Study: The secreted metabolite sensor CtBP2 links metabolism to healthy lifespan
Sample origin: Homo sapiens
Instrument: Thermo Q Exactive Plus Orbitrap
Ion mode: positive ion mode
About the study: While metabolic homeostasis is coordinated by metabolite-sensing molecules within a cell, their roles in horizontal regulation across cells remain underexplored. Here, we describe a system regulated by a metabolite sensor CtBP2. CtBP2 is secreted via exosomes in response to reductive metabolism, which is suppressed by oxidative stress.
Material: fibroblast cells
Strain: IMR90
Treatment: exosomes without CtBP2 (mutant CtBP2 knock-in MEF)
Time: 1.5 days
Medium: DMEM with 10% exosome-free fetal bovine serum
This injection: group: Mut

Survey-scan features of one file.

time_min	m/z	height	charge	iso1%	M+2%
5.21	113.060	1.4e4	-	-	-
5.23	137.029	6.0e4	-	-	-
5.23	119.019	5.4e4	1	13	15
5.23	156.042	2.7e4	-	-	-
5.23	661.982	2.4e4	1	14	-
5.23	151.045	1.8e4	1	11	-
5.23	151.009	1.5e4	-	-	-
5.23	200.103	1.3e4	-	-	-
5.23	123.014	1.3e4	-	-	-
5.23	239.068	1.2e4	-	-	-
5.23	165.024	1.1e4	-	-	-
5.24	232.140	7.4e4	1	12	-
5.24	218.139	1.5e4	-	-	-
5.27	114.060	1.0e5	-	-	-
5.27	167.013	3.2e4	-	-	-
5.27	132.958	1.8e4	-	-	-
5.28	227.114	8.1e4	1	9	-
5.28	76.076	7.3e4	-	-	-
5.28	697.096	3.5e4	1	14	-
5.28	114.562	1.2e4	-	-	-
5.29	72.081	1.2e4	-	-	-
5.30	69.113	4.8e4	-	-	-
5.31	124.096	1.2e5	-	-	-
5.31	229.154	1.6e4	-	-	-
5.32	109.579	1.1e5	-	-	-
5.32	132.958	1.9e4	-	-	-
5.32	90.055	1.4e4	-	-	-
5.32	110.080	1.3e4	-	-	-
5.33	116.070	1.4e5	1	9	-
5.33	252.163	1.2e5	2	22	-
5.33	244.165	3.0e4	1	12	-
5.33	130.086	1.4e4	-	-	-
5.34	118.086	1.1e5	-	-	-
5.34	134.100	8.3e4	1	13	-
5.34	265.187	6.9e4	-	-	-
5.34	300.645	2.5e4	2	25	-
5.34	168.444	2.0e4	3	25	-
5.34	754.117	1.9e4	-	-	-
5.36	227.114	1.0e5	-	-	-
5.36	246.156	5.5e4	-	-	-
5.36	279.202	3.5e4	-	-	-
5.36	114.060	2.2e4	-	-	-
5.37	147.092	4.0e4	1	7	-
5.37	149.117	1.1e5	-	-	-
5.37	147.108	8.7e4	-	-	-
5.37	221.186	8.3e4	1	5	-
5.37	129.102	7.5e4	-	-	-
5.37	143.168	4.8e4	-	-	-
5.37	151.223	4.7e4	-	-	-
5.37	147.134	4.5e4	-	-	-
5.37	105.104	4.2e4	-	-	-
5.37	147.107	3.8e4	-	-	-
5.37	147.106	2.9e4	-	-	-
5.37	147.171	2.9e4	-	-	-
5.37	101.751	1.9e4	-	-	-
5.37	74.023	1.5e4	-	-	-
5.37	83.085	1.4e4	-	-	-
5.38	147.116	1.0e5	-	-	-
5.38	102.128	7.0e4	1	8	-
5.38	119.019	4.9e4	1	10	6
5.38	147.132	4.4e4	-	-	-
5.38	147.117	3.9e4	-	-	-
5.38	147.118	3.9e4	-	-	-
5.38	132.958	3.6e4	-	-	-
5.38	102.091	1.2e4	-	-	-
5.39	133.133	8.9e4	1	7	-
5.39	149.128	7.3e4	-	-	-
5.39	113.107	6.5e4	1	7	-
5.39	117.138	6.0e4	-	-	-
5.39	116.107	3.5e4	-	-	-
5.39	161.128	3.1e4	-	-	-
5.39	768.132	2.9e4	1	24	-
5.39	100.112	2.9e4	-	-	-
5.39	118.122	1.8e4	-	-	-
5.39	142.068	1.5e4	-	-	-
5.40	122.586	5.5e4	-	-	-
5.40	147.149	4.8e4	1	7	-
5.40	264.191	1.7e4	-	-	-
5.41	272.171	1.3e4	-	-	-
5.42	137.029	3.8e4	-	-	-
5.43	246.156	5.3e4	1	9	-
5.43	123.582	4.5e4	-	-	-
5.43	90.091	3.8e4	-	-	-
5.43	175.119	1.9e4	-	-	-
5.43	194.117	1.6e4	-	-	-
5.43	234.145	1.4e5	1	8	2
5.43	117.576	3.8e4	-	-	-
5.44	231.613	1.4e4	-	-	-
5.45	118.086	1.1e5	-	-	-
5.45	168.979	4.8e4	-	-	-
5.45	251.191	1.3e4	-	-	-
5.45	180.979	1.2e4	-	-	-
5.47	69.113	4.7e4	-	-	-
5.48	74.096	8.4e4	1	4	-
5.49	156.042	2.6e4	-	-	-
5.49	170.980	1.5e4	-	-	-
5.49	73.330	1.2e4	-	-	-
5.50	243.109	5.8e4	1	12	-
5.50	77.023	1.9e4	-	-	-
5.50	122.058	1.4e4	-	-	-
5.50	118.086	1.1e5	-	-	-
5.50	265.194	6.4e4	2	22	-
5.50	136.589	5.9e4	-	-	-
5.50	644.010	1.6e4	1	16	-
5.51	667.087	2.5e4	1	18	-
5.51	218.138	1.5e4	1	10	-
5.51	131.081	1.4e4	-	-	-
5.51	157.086	1.2e4	-	-	-
5.53	262.151	6.6e4	1	8	-
5.53	141.091	1.5e4	-	-	-
5.54	131.579	3.4e4	-	-	-
5.55	161.128	7.8e4	-	-	-
5.55	260.171	1.2e4	-	-	-
5.56	261.155	4.2e4	1	13	-
5.56	248.160	3.9e4	1	11	-
5.56	243.108	2.4e4	-	-	-
5.56	224.128	2.0e4	1	17	-
5.56	292.197	9.6e4	1	7	-
5.56	523.342	4.8e4	1	14	-
5.56	70.065	4.3e4	-	-	-
5.56	116.070	4.1e4	-	-	-
5.56	158.092	2.2e4	-	-	-
5.56	697.452	1.5e4	-	-	-
5.56	175.367	1.4e4	-	-	-
5.57	177.134	1.4e5	1	4	-
5.57	145.145	9.6e4	1	7	-
5.57	130.134	8.2e4	1	5	-
5.57	201.073	5.2e4	2	19	-
5.57	144.113	3.9e4	1	5	-
5.57	573.256	3.9e4	1	26	-
5.57	170.006	3.7e4	-	-	-
5.57	159.124	3.5e4	-	-	-
5.57	180.466	3.4e4	-	-	-
5.57	80.066	2.2e4	-	-	-
5.57	128.118	2.0e4	-	-	-
5.57	146.129	2.0e4	-	-	-
5.57	124.096	1.8e4	-	-	-
5.57	130.086	1.4e4	-	-	-
5.57	136.061	1.3e4	-	-	-
5.57	70.064	1.1e4	-	-	-
5.58	123.594	1.4e5	-	-	-
5.58	161.139	1.1e5	1	8	1
5.58	246.181	5.2e4	1	10	-
5.58	104.071	4.7e4	-	-	-
5.58	147.149	4.1e4	1	5	-
5.58	132.958	3.4e4	-	-	-
5.58	200.574	2.4e4	-	-	-
5.58	270.119	1.6e4	-	-	-
5.58	262.223	1.3e4	-	-	-
5.58	400.141	1.2e4	-	-	-
5.59	150.058	7.4e4	-	-	-
5.59	124.584	3.5e4	-	-	-
5.59	252.109	2.1e4	-	-	-
5.59	111.011	1.7e4	-	-	-
5.59	214.118	1.6e4	-	-	-
5.59	278.218	1.2e4	-	-	-
5.61	175.144	4.4e4	-	-	-
5.62	255.145	4.7e4	1	15	-
5.62	128.076	2.5e4	-	-	-
5.62	157.086	1.3e4	-	-	-
5.63	289.161	4.5e4	1	10	-
5.63	276.166	2.9e4	-	-	-
5.64	137.029	2.6e4	-	-	-
5.64	300.645	1.2e4	2	21	-
5.65	257.124	6.6e4	1	12	-
5.65	113.060	1.2e4	-	-	-
5.66	138.089	8.8e4	-	-	-
5.66	258.144	1.8e4	-	-	-
5.66	129.576	1.8e4	-	-	-
5.67	137.597	1.3e5	-	-	-
5.67	69.113	4.3e4	-	-	-
5.67	229.433	3.0e4	3	26	-
5.68	659.984	1.4e5	1	12	-
5.68	274.187	5.3e4	1	12	-
5.68	151.097	2.1e4	-	-	-
5.68	667.087	1.8e4	-	-	-
5.68	138.099	1.6e4	-	-	-
5.68	644.010	1.5e4	-	-	-
5.68	274.212	1.2e4	-	-	-
5.69	168.979	4.8e4	-	-	-
5.69	276.166	2.3e4	-	-	-
5.69	138.587	1.9e4	-	-	-
5.69	170.980	1.6e4	-	-	-
5.69	180.979	1.5e4	-	-	-
5.69	182.995	1.2e4	-	-	-
5.69	196.974	1.2e4	-	-	-
5.69	184.995	1.2e4	-	-	-
5.69	229.099	1.1e5	-	-	-
5.69	275.171	5.0e4	1	12	-
5.69	735.087	4.2e4	-	-	-
5.69	167.013	3.5e4	-	-	-
5.69	270.119	2.7e4	-	-	-
5.69	86.096	1.5e4	-	-	-
5.70	131.104	2.8e4	-	-	-
5.70	135.084	1.5e4	-	-	-
5.70	344.142	1.2e4	2	34	-
5.71	98.071	8.8e4	-	-	-
5.71	260.197	7.3e4	1	15	-
5.71	229.140	1.7e4	-	-	-
5.71	152.969	1.5e4	-	-	-
5.72	87.080	3.9e4	-	-	-
5.72	142.097	3.8e4	-	-	-
5.72	147.149	3.4e4	-	-	-
5.72	83.060	3.2e4	-	-	-
5.72	95.060	2.4e4	-	-	-
5.72	189.159	2.4e4	-	-	-
5.72	156.286	2.0e4	-	-	-
5.72	312.142	1.2e4	-	-	-
5.73	111.092	1.3e5	1	4	-
5.73	126.102	6.0e4	1	11	-
5.73	143.117	5.5e4	-	-	-
5.73	158.092	5.5e4	-	-	-
5.73	160.570	4.1e4	-	-	-
5.73	151.769	4.1e4	-	-	-
5.73	125.071	4.0e4	-	-	-
5.73	132.958	3.7e4	-	-	-
5.73	127.086	1.7e4	-	-	-
5.73	161.128	1.4e4	-	-	-
5.73	154.965	1.2e4	-	-	-
5.74	262.139	5.7e4	-	-	-
5.74	711.075	1.8e4	-	-	-
5.75	428.203	2.1e4	-	-	-
5.75	133.520	1.6e4	-	-	-
5.75	140.764	1.6e4	-	-	-
5.75	141.098	1.4e4	-	-	-
5.75	152.092	1.3e4	-	-	-
5.75	124.076	1.1e5	1	8	-
5.75	126.091	7.4e4	1	12	-
5.75	108.081	5.8e4	-	-	-
5.75	277.165	5.4e4	1	17	-
5.75	269.160	3.9e4	-	-	-
5.75	279.181	3.8e4	-	-	-
5.75	110.096	2.5e4	-	-	-
5.75	94.065	2.4e4	-	-	-
5.75	171.076	2.3e4	-	-	-
5.75	83.085	1.5e4	-	-	-
5.75	127.123	1.4e4	-	-	-
5.76	138.581	1.2e5	-	-	-
5.76	116.143	1.1e5	1	6	-
5.76	159.112	8.7e4	-	-	-
5.76	129.576	6.3e4	-	-	-
5.76	129.138	3.2e4	1	13	-
5.76	132.138	3.1e4	-	-	-
5.76	142.099	2.5e4	-	-	-
5.76	155.081	2.4e4	-	-	-
5.76	252.207	2.4e4	-	-	-
5.76	173.128	2.1e4	-	-	-
5.76	98.096	1.9e4	-	-	-
5.76	149.002	1.8e4	-	-	-
5.76	131.154	1.6e4	-	-	-
5.76	173.092	1.5e4	-	-	-
5.76	163.976	1.5e4	-	-	-
5.76	268.202	1.4e4	-	-	-
5.76	157.097	1.3e4	-	-	-
5.77	137.074	3.5e4	-	-	-
5.77	171.112	2.5e4	-	-	-
5.78	276.155	1.2e5	1	13	-
5.78	144.605	1.2e5	-	-	-
5.78	147.594	8.8e4	-	-	-
5.78	129.576	3.7e4	-	-	-
5.78	294.181	2.8e4	1	24	-
5.78	148.096	1.8e4	-	-	-
5.80	764.138	2.5e4	1	22	-
5.81	123.055	1.4e5	-	-	-
5.81	288.203	8.2e4	1	11	-
5.81	145.107	3.8e4	-	-	-
5.81	86.096	1.1e4	-	-	-
5.81	131.573	3.3e4	-	-	-
5.81	204.134	3.3e4	1	7	-
5.81	156.042	2.0e4	-	-	-
5.82	175.119	1.3e5	-	-	-
5.82	168.979	8.7e4	-	-	-
5.82	137.029	8.5e4	1	11	14
5.82	164.984	6.6e4	-	-	-
5.82	132.958	4.4e4	-	-	-
5.82	119.019	4.2e4	-	-	-
5.82	285.119	4.0e4	-	-	-
5.82	290.145	3.5e4	-	-	-
5.82	136.953	3.5e4	-	-	-
5.82	258.002	2.7e4	-	-	-
5.82	191.972	2.4e4	-	-	-
5.82	123.014	2.3e4	-	-	-
5.82	180.979	2.1e4	-	-	-
5.82	122.974	2.0e4	-	-	-
5.82	148.973	2.0e4	-	-	-
5.82	143.063	2.0e4	-	-	-
5.82	164.948	2.0e4	-	-	-
5.82	162.969	1.9e4	-	-	-
5.82	90.948	1.8e4	-	-	-
5.82	182.995	1.7e4	-	-	-
5.82	182.958	1.7e4	-	-	-
5.82	196.974	1.6e4	-	-	-
5.82	170.980	1.6e4	-	-	-
5.82	149.029	1.4e4	-	-	-
5.82	104.963	1.4e4	-	-	-
5.82	178.964	1.3e4	-	-	-
5.82	105.003	1.3e4	-	-	-
5.82	165.024	1.2e4	-	-	-
5.83	125.071	1.0e5	1	7	-
5.83	129.102	8.5e4	1	7	-
5.83	127.086	6.7e4	1	7	-
5.83	124.058	4.8e4	-	-	-
5.83	284.135	2.8e4	-	-	-
5.83	189.134	1.5e4	-	-	-
5.83	100.112	1.5e4	-	-	-
5.84	152.105	1.8e4	-	-	-
5.84	322.187	1.1e4	-	-	-
5.86	152.584	6.2e4	2	9	-
5.86	304.161	6.0e4	1	12	-
5.87	161.597	2.8e4	2	18	-
5.88	350.537	1.7e4	3	54	-
5.88	159.592	1.2e4	-	-	-
5.90	271.103	8.2e4	1	13	-
5.90	285.119	3.8e4	-	-	-
5.90	141.091	1.3e4	1	15	-
5.91	312.639	2.3e4	2	37	-
5.91	115.050	1.5e4	-	-	-
5.92	179.128	1.1e5	2	18	-
5.92	205.154	6.4e4	-	-	-
5.92	357.249	5.2e4	1	17	-
5.92	290.145	4.9e4	1	10	-
5.92	145.576	1.9e4	-	-	-
5.93	155.592	3.8e4	2	20	-
5.93	310.175	3.6e4	1	13	-
5.94	137.071	5.7e4	-	-	-
5.94	134.117	2.3e4	-	-	-
5.94	163.595	1.5e4	2	14	-
5.94	661.982	1.3e4	-	-	-
5.94	167.013	3.3e4	-	-	-
5.94	736.107	2.5e4	-	-	-
5.95	106.086	9.7e4	-	-	-
5.95	369.249	3.9e4	1	20	-
5.95	172.120	1.3e4	-	-	-
5.96	185.128	1.1e5	2	22	-
5.96	166.600	2.0e4	-	-	-
5.97	136.062	9.8e4	-	-	-
5.98	727.107	6.8e4	1	16	-
5.98	107.089	6.3e4	1	9	-
5.98	88.076	3.1e4	-	-	-
5.98	132.102	2.5e4	-	-	-
5.98	223.165	2.3e4	-	-	-
5.98	100.112	1.5e4	-	-	-
5.98	113.060	1.3e4	-	-	-
5.99	319.139	5.6e4	1	13	-
5.99	160.073	2.7e4	-	-	-
6.00	104.071	1.4e5	-	-	-
6.01	338.182	1.6e4	-	-	-
6.01	87.044	1.5e5	1	5	-
6.01	86.060	1.5e5	1	6	-
6.01	169.595	1.9e4	2	21	-
6.02	118.086	1.4e5	-	-	-
6.02	105.074	9.1e4	1	10	-
6.02	207.134	2.9e4	-	-	-
6.04	90.091	2.1e4	-	-	-
6.05	122.096	1.7e4	-	-	-
6.05	113.060	1.4e4	-	-	-
6.06	69.113	4.1e4	-	-	-
6.06	159.113	1.7e4	-	-	-
6.06	141.091	1.5e4	-	-	-
6.06	173.116	1.2e4	-	-	-
6.07	167.013	3.5e4	-	-	-
6.07	407.666	1.7e4	2	31	-
6.07	272.113	1.2e4	3	38	-
6.08	203.150	3.0e4	-	-	-
6.09	400.658	4.3e4	2	34	-
6.09	267.441	1.4e4	3	54	-
6.10	206.152	7.7e4	2	22	-
6.11	118.086	1.1e5	-	-	-
6.11	129.066	1.5e4	-	-	-
6.12	375.223	3.2e4	1	17	-
6.13	201.608	1.9e4	-	-	-
6.13	256.850	2.5e4	3	48	-
6.13	188.106	1.5e4	-	-	-
6.14	168.077	1.2e5	1	7	-
6.14	120.065	2.3e4	-	-	-
6.14	167.110	1.7e4	-	-	-
6.14	174.118	1.4e4	-	-	-
6.15	644.010	1.6e4	-	-	-
6.15	120.102	1.5e4	-	-	-
6.16	570.804	1.9e4	2	36	-
6.16	456.845	1.7e4	-	-	-
6.16	570.554	1.6e4	2	87	-
6.17	180.123	2.0e4	2	12	-
6.17	456.644	1.6e4	-	-	-
6.18	141.091	1.5e4	-	-	-
6.18	179.128	1.4e4	2	30	-
6.18	113.060	1.2e4	-	-	-
6.19	129.102	3.5e4	-	-	-
6.19	160.084	2.6e4	-	-	-
6.19	319.160	1.5e4	-	-	-
6.20	137.029	6.3e4	1	13	16
6.20	147.113	5.3e4	1	7	-
6.20	104.107	4.5e4	-	-	-
6.20	119.019	2.1e4	-	-	-
6.20	151.045	1.7e4	-	-	-
6.20	123.014	1.6e4	-	-	-
6.21	667.086	2.5e4	-	-	-
6.21	215.128	1.8e4	-	-	-
6.21	69.112	1.2e4	-	-	-
6.22	382.181	4.0e4	1	18	-
